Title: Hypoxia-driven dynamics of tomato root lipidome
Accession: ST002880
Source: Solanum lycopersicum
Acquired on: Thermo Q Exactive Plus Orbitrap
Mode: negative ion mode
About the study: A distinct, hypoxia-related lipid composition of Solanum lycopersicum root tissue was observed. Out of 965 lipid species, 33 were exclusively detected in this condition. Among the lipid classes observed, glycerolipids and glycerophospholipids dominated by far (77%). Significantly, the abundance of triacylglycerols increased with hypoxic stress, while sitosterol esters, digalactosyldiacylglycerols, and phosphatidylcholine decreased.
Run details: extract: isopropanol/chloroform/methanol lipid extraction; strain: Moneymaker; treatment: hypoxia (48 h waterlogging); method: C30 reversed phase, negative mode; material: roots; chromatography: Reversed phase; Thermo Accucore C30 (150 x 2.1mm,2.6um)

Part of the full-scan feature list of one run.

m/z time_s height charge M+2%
115.915 1371 6.4e4 - -
845.651 1371 6.4e4 - -
156.980 1372 4.8e5 1 -
113.925 1372 4.2e5 - -
118.923 1372 3.6e5 - -
113.023 1372 2.0e5 - -
224.880 1372 1.7e5 - -
145.930 1372 1.7e5 - -
294.950 1372 1.3e5 - -
210.916 1372 1.3e5 - -
259.900 1372 1.0e5 - -
333.856 1372 8.7e4 - -
180.972 1372 8.4e4 - -
188.887 1372 8.0e4 - -
317.006 1372 6.6e4 - -
158.968 1372 6.5e4 - -
137.034 1372 6.4e4 - -
160.934 1372 6.4e4 - -
303.898 1372 6.2e4 1 -
206.883 1372 5.8e4 - -
222.878 1373 4.2e5 - -
134.893 1373 3.6e5 - -
159.978 1373 3.1e5 - -
220.877 1373 3.1e5 - -
216.879 1373 2.7e5 - -
100.924 1373 2.1e5 - -
271.016 1373 2.0e5 - -
218.877 1373 1.7e5 - -
200.858 1373 1.5e5 - -
197.962 1373 1.5e5 - -
160.891 1373 9.6e4 - -
184.889 1373 8.5e4 - -
288.865 1373 7.2e4 - -
112.946 1374 1.5e5 - -
113.023 1376 2.0e5 - -
112.980 1376 1.6e5 - -
257.908 1377 7.8e4 - -
236.930 1377 6.7e4 - -
284.867 1377 6.6e4 - -
102.930 1377 6.1e4 - -
754.656 1377 2.1e5 1 11
112.980 1377 1.8e5 - -
822.644 1377 1.6e5 1 13
112.945 1377 1.5e5 - -
190.887 1377 1.1e5 - -
118.935 1377 9.2e4 - -
156.894 1377 9.0e4 - -
280.898 1377 7.9e4 - -
868.634 1377 7.4e4 1 27
160.990 1377 6.0e4 - -
248.960 1378 3.8e5 - -
113.024 1378 9.9e4 - -
928.701 1380 1.2e5 1 21
599.541 1381 8.6e4 1 -
158.990 1381 6.6e4 - -
113.023 1382 1.5e5 - -
112.946 1382 8.4e4 - -
113.022 1384 8.9e4 - -
146.922 1385 1.4e5 - -
112.980 1388 8.2e4 - -
845.651 1388 4.9e5 1 17
840.647 1388 8.6e4 1 19
113.022 1390 1.0e5 - -
113.023 1390 1.2e5 - -
132.922 1391 4.0e5 - -
116.920 1392 1.4e5 - -
983.731 1393 6.5e4 1 -
113.987 1393 4.0e5 - -
113.925 1394 1.1e5 - -
112.980 1395 1.6e5 - -
134.893 1395 1.1e5 - -
113.024 1396 1.8e5 - -
726.662 1396 1.5e5 1 14
145.049 1397 2.5e5 - -
852.648 1397 1.5e5 1 18
114.988 1397 1.3e5 - -
113.925 1398 2.5e5 - -
117.935 1399 4.6e5 - -
127.039 1399 6.1e4 - -
112.980 1399 2.0e5 - -
114.933 1399 1.7e5 - -
158.990 1400 1.2e5 - -
130.928 1401 1.0e5 - -
113.023 1402 2.2e5 - -
213.910 1402 2.0e5 - -
112.981 1402 1.8e5 - -
330.857 1402 6.4e4 - -
131.914 1402 1.4e5 - -
114.988 1402 1.3e5 - -
162.892 1402 1.1e5 1 -
133.922 1403 2.9e5 - -
118.923 1403 2.7e5 - -
114.933 1403 2.2e5 - -
117.918 1403 2.1e5 - -
100.924 1403 2.0e5 - -
145.930 1403 1.6e5 - -
200.858 1403 1.5e5 - -
218.877 1403 1.4e5 - -
336.855 1403 1.2e5 - -
334.854 1403 9.4e4 - -
259.900 1403 8.0e4 - -
188.887 1403 7.3e4 - -
599.541 1403 7.0e4 1 -
280.898 1403 6.3e4 - -
137.034 1403 5.9e4 - -
287.866 1403 5.9e4 - -
303.898 1403 5.8e4 1 -
117.927 1403 4.9e5 1 8
663.572 1403 3.6e5 1 14
216.879 1403 2.3e5 - -
916.701 1403 1.5e5 1 23
190.887 1403 1.2e5 - -
134.920 1403 8.3e4 - -
333.856 1403 7.9e4 - -
317.006 1403 6.0e4 - -
222.878 1404 3.6e5 - -
113.925 1404 3.3e5 - -
189.920 1404 3.3e5 - -
258.901 1404 3.2e5 - -
220.877 1404 2.4e5 - -
160.917 1404 2.3e5 - -
112.945 1404 1.7e5 - -
221.878 1404 1.5e5 - -
294.950 1404 1.2e5 1 -
738.662 1404 1.1e5 1 -
290.865 1404 8.7e4 - -
187.888 1404 6.9e4 - -
288.865 1404 6.4e4 - -
156.980 1404 4.0e5 - -
149.936 1404 3.9e5 - -
248.960 1404 3.7e5 1 -
142.928 1404 2.8e5 - -
219.878 1404 2.5e5 - -
271.016 1404 2.3e5 - -
101.932 1404 1.8e5 - -
197.962 1404 1.6e5 - -
224.880 1404 1.5e5 - -
210.916 1404 1.1e5 - -
180.972 1404 9.5e4 - -
160.891 1404 8.4e4 - -
257.908 1404 8.1e4 - -
156.894 1404 7.4e4 - -
284.867 1404 5.7e4 - -
113.023 1406 2.3e5 - -
184.889 1406 6.8e4 - -
146.922 1409 1.3e5 - -
112.945 1412 1.9e5 - -
231.931 1412 2.1e5 - -
112.987 1412 1.9e5 - -
112.946 1413 1.6e5 - -
212.849 1413 8.9e4 - -
210.848 1413 5.9e4 - -
116.920 1413 4.4e5 - -
113.022 1414 2.0e5 - -
112.980 1414 1.5e5 - -
112.980 1415 1.6e5 - -
160.891 1415 6.1e4 - -
872.670 1416 1.9e5 - -
113.023 1417 1.8e5 - -
134.893 1418 3.0e5 - -
726.662 1418 6.1e4 1 -
117.935 1419 4.7e5 - -
113.925 1419 2.7e5 - -
317.006 1419 5.8e4 - -
433.368 1420 1.1e5 1 -
146.926 1420 6.3e4 - -
142.928 1421 2.6e5 - -
100.924 1421 1.6e5 - -
271.016 1421 1.6e5 - -
136.890 1421 9.9e4 - -
248.960 1421 2.7e5 1 -
112.946 1421 1.5e5 - -
197.962 1421 1.0e5 - -
113.022 1421 9.4e4 - -
294.950 1421 9.0e4 1 -
134.920 1421 7.4e4 - -
114.988 1423 1.1e5 - -
112.980 1423 1.2e5 - -
845.651 1423 6.5e4 1 20
997.748 1424 6.5e4 1 16
852.638 1424 6.1e4 1 34
113.023 1425 1.4e5 - -
871.666 1427 4.2e5 1 19
738.662 1427 1.6e5 1 13
103.039 1428 1.2e5 - -
146.922 1430 1.5e5 - -
113.023 1430 1.3e5 - -
113.022 1431 8.5e4 - -
112.945 1432 1.1e5 - -
117.935 1433 2.6e5 - -
113.925 1434 1.8e5 - -
113.024 1434 1.4e5 - -
112.946 1434 1.4e5 - -
828.649 1435 2.9e5 1 17
613.556 1436 3.0e5 1 10
112.980 1436 1.8e5 - -
294.950 1436 1.7e5 - -
114.988 1436 1.5e5 - -
103.039 1436 1.2e5 - -
885.682 1436 7.1e4 1 23
